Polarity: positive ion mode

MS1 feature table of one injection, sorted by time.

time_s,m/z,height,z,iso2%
809,487.386,1.1e1,-,-
809,101.972,8.1e0,-,-
809,101.512,1.2e1,-,-
809,160.989,6.3e0,-,-
810,465.260,3.6e1,-,-
810,137.964,1.1e1,-,-
810,115.970,2.1e1,-,-
810,102.130,1.0e1,-,-
810,304.970,8.1e0,-,-
810,108.961,6.1e0,-,-
811,101.010,1.3e1,-,-
811,746.556,5.1e0,-,-
811,100.076,3.0e0,-,-
811,110.018,2.9e1,-,-
811,101.071,1.3e1,-,-
811,215.899,5.1e0,-,-
811,126.972,4.1e0,-,-
811,425.232,4.1e0,-,-
812,142.995,1.9e1,-,-
812,139.026,4.1e0,-,-
812,111.663,3.0e0,-,-
812,256.912,8.6e0,-,-
812,391.803,4.8e0,-,-
813,223.994,3.2e1,-,-
813,165.992,2.3e1,-,-
813,140.962,1.6e1,-,-
813,114.017,1.0e1,-,-
813,578.187,5.1e0,-,-
813,790.567,4.1e0,-,-
813,113.516,6.1e0,-,-
814,223.990,3.0e1,-,-
814,483.286,1.6e1,-,-
814,224.990,9.1e0,-,-
814,108.958,6.1e0,-,-
814,139.020,4.1e0,-,-
814,112.724,3.0e0,-,-
814,474.277,2.0e0,-,-
814,101.508,1.1e1,-,-
814,579.219,5.1e0,-,-
814,155.962,4.1e0,-,-
815,111.948,2.0e0,-,-
815,141.984,3.6e1,-,-
815,142.995,1.6e1,-,-
815,125.968,1.5e1,-,-
815,302.978,1.3e1,-,-
815,484.272,7.1e0,-,-
815,438.410,5.1e0,-,-
815,169.990,4.1e0,-,-
815,619.462,3.0e0,-,-
815,580.569,3.0e0,-,-
816,465.267,2.8e1,-,-
816,138.979,1.3e1,-,-
816,291.618,8.1e0,-,-
816,271.105,5.1e0,-,-
816,110.519,4.1e0,-,-
816,112.154,2.0e0,-,-
816,113.017,3.4e1,-,-
816,158.964,3.2e1,-,-
817,101.966,1.1e1,-,-
817,242.890,8.1e0,-,-
817,140.467,6.1e0,-,-
818,284.912,2.2e1,-,-
818,304.977,1.1e1,-,-
818,187.990,9.1e0,-,-
818,250.872,5.1e0,-,-
819,447.260,1.9e1,-,-
819,128.958,9.4e0,-,-
819,459.731,3.0e0,-,-
819,113.968,2.9e1,-,-
819,130.971,1.1e1,-,-
819,114.022,7.8e0,-,-
819,108.964,6.1e0,-,-
819,149.948,5.1e0,-,-
820,154.973,2.3e1,-,-
820,102.130,1.1e1,-,-
820,144.994,7.6e0,-,-
820,111.114,5.1e0,-,-
820,578.195,8.1e0,-,-
822,241.888,3.5e1,-,-
822,142.993,2.1e1,-,-
822,244.886,1.2e1,-,-
822,746.565,1.0e1,-,-
822,391.814,6.1e0,-,-
823,141.988,3.3e1,-,-
823,112.518,3.1e1,-,-
823,156.992,1.3e1,-,-
823,541.191,1.1e1,-,-
823,505.256,1.3e1,-,-
824,141.958,3.4e1,-,-
824,182.186,4.1e0,-,-
824,550.535,3.0e0,-,-
825,113.018,3.4e1,-,-
825,484.276,3.0e0,-,-
826,145.960,2.7e1,-,-
826,165.989,2.3e1,-,-
826,117.959,1.1e1,-,-
826,149.026,8.1e0,-,-
826,127.975,3.0e0,-,-
828,112.519,3.2e1,-,-
828,424.377,7.1e0,-,-
